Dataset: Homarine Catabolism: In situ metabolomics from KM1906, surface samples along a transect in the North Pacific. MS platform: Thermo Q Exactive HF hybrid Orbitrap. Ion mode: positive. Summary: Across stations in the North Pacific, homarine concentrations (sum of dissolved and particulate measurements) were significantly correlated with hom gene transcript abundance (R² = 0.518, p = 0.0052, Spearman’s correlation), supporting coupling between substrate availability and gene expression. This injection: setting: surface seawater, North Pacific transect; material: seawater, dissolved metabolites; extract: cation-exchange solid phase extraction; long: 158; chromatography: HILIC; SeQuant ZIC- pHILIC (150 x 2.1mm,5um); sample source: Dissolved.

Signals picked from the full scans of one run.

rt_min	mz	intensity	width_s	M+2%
15.26	193.002	2.5e4	64	-
15.26	71.050	1.9e4	157	-
15.26	150.128	1.8e4	7	-
15.27	128.107	1.8e4	150	-
15.27	288.289	1.7e4	20	-
15.29	153.127	1.5e4	23	-
15.34	156.990	2.9e4	85	-
15.34	166.144	1.7e4	17	-
15.35	166.064	1.8e4	153	-
15.35	129.957	1.5e4	45	-
15.37	100.040	1.9e4	53	-
15.38	124.041	1.5e4	12	-
15.40	170.154	2.0e4	182	-
15.41	178.122	1.8e4	70	-
15.41	158.096	1.6e4	8	-
15.43	101.035	1.6e4	30	-
15.46	214.983	1.8e4	64	-
15.46	202.143	1.6e4	14	-
15.48	207.017	2.8e4	41	-
15.48	208.127	1.9e4	75	-
15.48	195.088	1.7e4	20	-
15.49	397.915	5.2e4	181	-
15.49	462.146	2.4e4	94	-
15.49	384.402	2.2e4	81	-
15.49	164.970	1.9e4	32	-
15.49	130.065	1.9e4	201	-
15.49	471.935	1.6e4	59	-
15.49	189.113	1.6e4	30	-
15.49	234.115	1.6e4	18	-
15.51	440.906	2.9e4	145	-
15.52	473.897	2.9e4	142	-
15.52	227.200	1.7e4	41	-
15.54	228.105	1.8e4	79	-
15.54	157.122	1.8e4	86	-
15.54	249.184	1.8e4	35	-
15.57	401.887	6.4e4	183	-
15.57	125.082	2.4e4	30	-
15.57	460.854	1.7e4	33	-
15.59	475.893	3.6e4	75	-
15.59	298.902	1.5e4	18	-
15.60	435.950	2.6e4	17	-
15.60	380.894	2.1e4	14	-
15.60	279.902	2.0e4	61	-
15.60	197.153	1.6e4	10	-
15.60	604.821	1.5e4	11	-
15.62	456.882	2.7e4	124	-
15.62	383.876	1.9e4	126	-
15.62	129.066	1.5e4	7	-
15.62	354.051	1.5e4	37	-
15.62	72.045	1.5e4	19	-
15.63	77.039	2.9e4	5	-
15.65	124.041	1.8e4	15	-
15.65	162.984	1.5e4	23	-
15.66	552.870	3.0e4	137	-
15.68	212.164	1.8e4	92	-
15.70	660.816	1.8e4	55	-
15.71	77.039	3.2e4	6	-
15.71	502.881	2.5e4	184	-
15.71	211.169	1.6e4	18	-
15.71	174.112	1.6e4	142	-
15.74	480.858	1.7e4	26	-
15.74	212.212	1.7e4	7	-
15.76	495.934	2.0e4	98	-
15.76	573.911	1.8e4	68	-
15.76	255.116	1.6e4	16	-
15.77	596.878	3.1e4	84	-
15.77	159.065	2.0e4	40	-
15.77	116.082	1.6e4	9	-
15.79	469.938	6.8e4	175	-
15.79	313.983	4.1e4	71	-
15.79	357.973	2.3e4	113	-
15.79	317.942	1.5e4	58	-
15.80	139.075	1.8e4	26	-
15.80	75.094	1.7e4	44	-
15.80	241.059	1.7e4	52	-
15.80	88.087	1.6e4	11	-
15.82	577.870	1.5e4	61	-
15.84	404.858	1.9e4	87	-
15.84	229.199	1.9e4	46	-
15.84	216.159	1.7e4	63	-
15.84	314.146	1.6e4	38	-
15.87	600.849	2.8e4	72	-
15.88	354.050	1.5e4	23	-
15.90	470.937	2.2e4	68	-
15.90	195.088	1.9e4	25	-
15.90	218.984	1.5e4	7	-
15.91	214.983	1.6e4	17	-
15.91	241.003	1.5e4	17	-
15.93	398.913	3.2e4	91	-
15.95	390.964	4.3e4	157	-
15.95	578.867	2.9e4	115	-
15.95	381.880	2.5e4	70	-
15.95	166.050	2.1e4	86	-
15.95	517.904	1.9e4	15	-
15.95	591.922	1.7e4	12	-
15.96	228.232	3.6e4	198	-
15.96	77.039	3.4e4	27	-
15.98	500.890	3.3e4	48	-
15.99	318.938	5.0e4	151	-
15.99	393.957	2.3e4	124	-
15.99	242.907	1.5e4	23	-
16.01	521.875	1.8e4	53	-
16.01	121.101	1.5e4	40	-
16.04	522.872	3.1e4	65	-
16.04	266.914	2.0e4	72	-
16.04	124.041	1.8e4	25	-
16.07	468.941	2.2e4	183	-
16.07	143.011	1.9e4	22	-
16.07	123.080	1.7e4	16	-
16.09	105.070	1.8e4	40	-
16.09	88.022	1.6e4	13	-
16.10	244.932	4.0e4	141	-
16.10	133.097	2.9e4	50	-
16.10	89.060	2.4e4	38	-
16.12	395.919	5.4e4	179	-
16.12	392.960	3.8e4	101	-
16.12	362.928	2.7e4	74	-
16.12	444.894	2.1e4	112	-
16.12	678.826	1.6e4	95	-
16.13	518.901	2.6e4	67	-
16.13	417.957	1.9e4	8	-
16.13	579.866	1.8e4	51	-
16.13	153.127	1.6e4	37	-
16.15	422.911	1.9e4	8	-
16.15	101.035	1.8e4	29	-
16.16	158.117	1.5e4	22	-
16.18	513.945	2.0e4	92	-
16.18	547.915	1.7e4	66	-
16.18	213.160	1.7e4	48	-
16.20	120.056	5.4e4	13	-
16.20	123.055	3.3e4	25	-
16.20	107.061	2.6e4	7	-
16.20	108.045	1.6e4	16	-
16.21	85.051	6.6e4	8	-
16.21	97.040	6.4e4	23	-
16.21	96.056	5.4e4	15	-
16.21	69.045	3.2e4	12	-
16.21	144.081	2.7e4	17	-
16.21	97.051	2.5e4	18	-
16.21	106.065	2.3e4	19	-
16.21	157.122	2.3e4	163	-
16.21	369.135	2.2e4	14	-
16.21	121.101	1.8e4	8	-
16.21	214.902	1.6e4	83	-
16.21	108.056	1.5e4	14	-
16.23	476.891	2.1e4	79	-
16.23	178.122	1.5e4	28	-
16.26	228.105	1.8e4	92	-
16.26	249.185	1.6e4	44	-
16.26	72.045	1.5e4	13	-
16.27	93.070	2.0e4	15	-
16.27	172.097	1.7e4	27	-
16.27	175.053	1.7e4	53	-
16.29	504.861	2.6e4	145	-
16.29	284.294	1.5e4	43	-
16.31	402.884	3.7e4	18	-
16.31	123.067	3.0e4	90	-
16.31	136.076	2.3e4	41	-
16.31	213.077	1.7e4	16	-
16.31	140.126	1.6e4	13	-
16.32	153.077	1.9e4	47	-
16.32	334.089	1.9e4	24	-
16.32	86.097	1.7e4	38	-
16.32	451.927	1.6e4	7	-
16.34	195.121	2.2e4	76	-
16.34	499.893	1.9e4	64	-
16.34	138.091	1.6e4	13	-
16.35	135.117	1.6e4	23	-
16.37	162.907	4.0e4	44	-
16.37	184.889	3.8e4	43	-
16.37	198.185	2.1e4	31	-
16.37	135.066	2.0e4	18	-
16.37	166.144	1.9e4	69	-
16.37	356.279	1.7e4	10	-
16.37	83.086	1.6e4	13	-
16.38	213.281	1.7e4	81	-
16.38	443.898	1.6e4	9	-
16.38	169.086	1.6e4	64	-
16.38	604.820	1.5e4	18	-
16.38	380.894	1.5e4	34	-
16.40	158.096	1.5e4	19	-
16.41	227.392	1.7e4	10	-
16.43	73.077	1.8e4	38	-
16.43	240.884	1.8e4	95	-
16.43	213.160	1.7e4	44	-
16.43	124.040	1.6e4	29	-
16.45	212.212	1.6e4	10	-
16.46	73.040	2.0e4	31	-
16.46	111.039	1.6e4	6	-
16.46	182.027	1.5e4	45	-
16.49	139.075	1.8e4	83	-
16.49	136.112	1.8e4	75	-
16.51	229.199	1.7e4	41	-
16.51	506.852	1.5e4	19	-
16.54	382.876	6.5e4	183	-
16.57	117.091	1.9e4	37	-
16.57	180.102	1.7e4	11	-
16.62	304.899	3.9e4	184	-
16.63	251.985	2.3e4	58	-
16.65	582.838	3.0e4	108	-
16.65	323.909	2.2e4	138	-
16.65	266.914	1.9e4	44	-
16.65	209.153	1.7e4	87	-
16.65	71.050	1.6e4	38	-
16.66	477.868	1.8e4	61	-
16.68	656.844	1.7e4	27	-
16.71	295.972	2.0e4	139	-
16.71	421.872	2.0e4	35	-
16.71	506.852	1.7e4	8	-
16.73	604.820	1.9e4	20	-
16.74	364.866	1.5e4	30	-
16.79	317.942	1.7e4	8	-
16.79	185.153	1.5e4	7	-
16.82	289.248	1.8e4	33	-
16.82	153.127	1.6e4	53	-
16.84	101.079	1.9e4	70	-
16.84	159.065	1.8e4	60	-
16.84	660.815	1.7e4	19	-
16.84	249.184	1.6e4	33	-
16.85	321.913	3.4e4	170	-
16.87	230.175	1.8e4	39	-
16.87	104.107	1.6e4	119	-
16.88	139.050	1.6e4	29	-
16.96	216.159	1.7e4	54	-
16.96	121.101	1.6e4	43	-
16.98	356.279	1.9e4	30	-
16.98	274.910	1.6e4	16	-
17.02	63.064	1.5e4	12	-
17.04	189.113	1.5e4	12	-
17.06	278.903	9.0e4	185	-
17.06	344.892	2.8e4	56	-
17.06	560.813	1.6e4	9	-
17.07	298.902	1.7e4	42	-
17.12	334.089	1.8e4	25	-
17.15	399.891	6.2e4	184	-
17.15	151.096	2.0e4	109	-
17.18	216.159	1.8e4	33	-
17.18	303.903	1.7e4	63	-
17.18	284.294	1.6e4	21	-
17.21	422.869	5.1e4	183	-
17.21	63.064	1.6e4	9	-
17.21	123.080	1.6e4	13	-
17.21	656.845	1.5e4	18	-
17.24	195.121	1.7e4	44	-
17.24	101.035	1.7e4	56	-
17.26	75.094	1.8e4	48	-
17.26	119.040	1.6e4	12	-
17.27	105.070	1.7e4	159	-
17.29	480.857	1.8e4	27	-
17.31	120.056	5.3e4	15	-
17.31	106.065	2.1e4	7	-
17.31	275.928	2.0e4	40	-
17.31	227.376	2.0e4	9	-
17.31	126.091	1.6e4	11	-
17.31	140.107	1.5e4	17	-
17.31	249.184	1.5e4	11	-
17.32	85.051	5.8e4	9	-
17.32	96.056	5.8e4	15	-
17.32	77.039	4.3e4	97	-
17.32	137.057	3.5e4	10	-
17.32	113.046	2.4e4	5	-
17.32	107.061	2.2e4	15	-
17.32	214.983	2.2e4	35	-
17.32	97.051	2.0e4	22	-
17.32	100.051	1.7e4	12	-
17.32	213.077	1.7e4	14	-
17.32	120.081	1.5e4	5	-
17.34	242.907	2.7e4	32	-
17.34	404.858	2.4e4	43	-
17.34	108.045	1.8e4	27	-
17.34	170.096	1.7e4	10	-
17.34	84.045	1.6e4	22	-
17.34	351.937	1.5e4	51	-
17.35	186.952	3.0e4	51	-
17.35	135.066	2.0e4	53	-
17.35	170.154	1.9e4	153	-
17.35	144.081	1.7e4	48	-
17.35	84.081	1.7e4	20	-
17.37	296.918	1.9e4	33	-
17.37	129.957	1.9e4	24	-
17.37	139.050	1.6e4	7	-
17.37	420.331	1.6e4	8	-
17.38	123.055	3.0e4	13	-
17.38	294.972	2.2e4	34	-
17.38	338.870	1.9e4	78	-
17.38	176.961	1.8e4	139	-
17.38	333.055	1.7e4	34	-
17.38	297.960	1.6e4	19	-
17.40	168.946	8.6e4	64	-
17.40	268.893	3.8e4	28	-
17.40	60.058	2.1e4	17	-
17.40	227.379	1.9e4	36	-
17.40	179.063	1.9e4	42	-
17.40	373.949	1.7e4	9	-
17.41	300.884	4.6e4	65	-
17.41	315.920	2.3e4	62	-
17.41	378.862	2.0e4	44	-
17.41	209.153	2.0e4	8	-
17.43	140.959	4.7e4	103	-
17.43	72.045	1.8e4	23	-
17.44	274.893	2.0e4	58	-
17.46	203.955	6.7e4	98	-
17.46	482.836	2.5e4	51	-
17.46	217.950	2.1e4	60	-
17.48	122.006	4.8e4	29	-
17.48	356.880	3.9e4	41	-
17.48	340.267	2.3e4	83	-
17.48	124.041	1.9e4	11	-
17.48	169.086	1.7e4	70	-
17.48	228.105	1.7e4	12	-
17.48	127.087	1.6e4	76	-
17.48	182.027	1.6e4	57	-
17.48	125.060	1.5e4	8	-
17.49	234.918	7.2e4	45	-
17.49	70.041	1.9e4	23	-
17.49	279.902	1.7e4	56	-
17.51	240.918	4.2e4	44	-
17.51	136.950	4.0e4	93	-
17.51	375.937	2.5e4	32	-
17.51	106.972	2.2e4	42	-
17.51	117.102	1.9e4	63	-
17.51	107.967	1.8e4	56	-
17.51	202.933	1.7e4	26	-
17.51	374.903	1.7e4	25	-
17.51	218.895	1.5e4	7	-
17.52	452.880	2.6e4	59	-
17.54	60.058	2.1e4	22	-
17.54	480.859	1.9e4	8	-
17.54	73.040	1.9e4	53	-
17.54	334.089	1.6e4	18	-
17.55	220.925	7.0e4	66	-
17.55	164.930	6.4e4	66	-
17.55	78.956	3.4e4	97	-
17.55	250.051	2.5e4	103	-
17.55	274.910	2.5e4	29	-
17.55	280.899	2.0e4	77	-
17.55	252.045	1.8e4	29	-
17.55	209.153	1.6e4	26	-
17.57	186.944	3.3e4	53	-
17.57	186.912	1.8e4	67	-
17.57	172.097	1.7e4	17	-
17.57	111.039	1.6e4	8	-
17.58	178.122	1.8e4	62	-
17.58	83.086	1.5e4	22	-
17.60	200.968	2.4e4	28	-
17.60	230.916	2.2e4	44	-
17.60	298.902	2.0e4	28	-
17.60	506.852	1.8e4	45	-
17.62	142.948	8.5e4	99	-
17.62	96.958	6.9e4	188	-
17.62	104.107	1.5e4	39	-
17.63	218.936	6.1e4	96	-
17.63	208.934	2.9e4	35	-
17.63	121.101	1.5e4	20	-
17.65	184.889	1.5e4	7	-
17.66	164.970	1.8e4	44	-
17.66	61.048	1.6e4	77	-
17.68	229.199	1.5e4	34	-
17.69	124.041	1.7e4	25	-
17.71	480.817	2.6e4	25	-
17.71	214.902	1.7e4	10	-
17.71	135.117	1.6e4	15	-
17.72	322.826	3.2e4	25	-
17.72	662.768	2.4e4	12	-
17.74	172.116	1.8e4	17	-
17.74	208.127	1.5e4	51	-
17.76	328.834	8.2e4	25	-
17.76	562.720	2.4e4	14	-
17.76	403.874	2.1e4	18	-
17.76	286.874	2.0e4	19	-
17.76	544.798	1.9e4	8	-
17.76	368.826	1.6e4	7	-
17.77	227.375	2.4e4	21	-
17.77	495.848	2.2e4	16	-
17.77	425.855	2.1e4	19	-
17.77	195.088	1.9e4	25	-
17.77	303.903	1.9e4	33	-
17.77	189.113	1.5e4	26	-
17.77	170.117	1.5e4	34	-
17.79	568.733	7.1e4	17	-
17.79	562.808	2.6e4	24	-
17.79	381.854	2.2e4	25	-
17.79	404.870	2.2e4	19	-
17.79	186.185	2.1e4	18	-
17.79	153.127	2.1e4	62	-
17.79	420.331	2.1e4	75	-
17.79	117.091	1.7e4	27	-
17.79	385.922	1.7e4	10	-
17.80	96.081	9.1e4	303	-
17.80	285.964	8.2e4	16	-
17.80	597.791	5.7e4	13	-
17.80	542.889	4.2e4	13	-
17.80	788.810	3.8e4	10	-
17.80	352.936	3.2e4	17	-
17.80	581.760	3.1e4	12	-
17.80	535.780	3.1e4	12	-
17.80	344.928	3.0e4	21	-
17.80	363.843	2.9e4	20	-
17.80	423.914	2.7e4	19	-
17.80	786.649	2.6e4	12	-
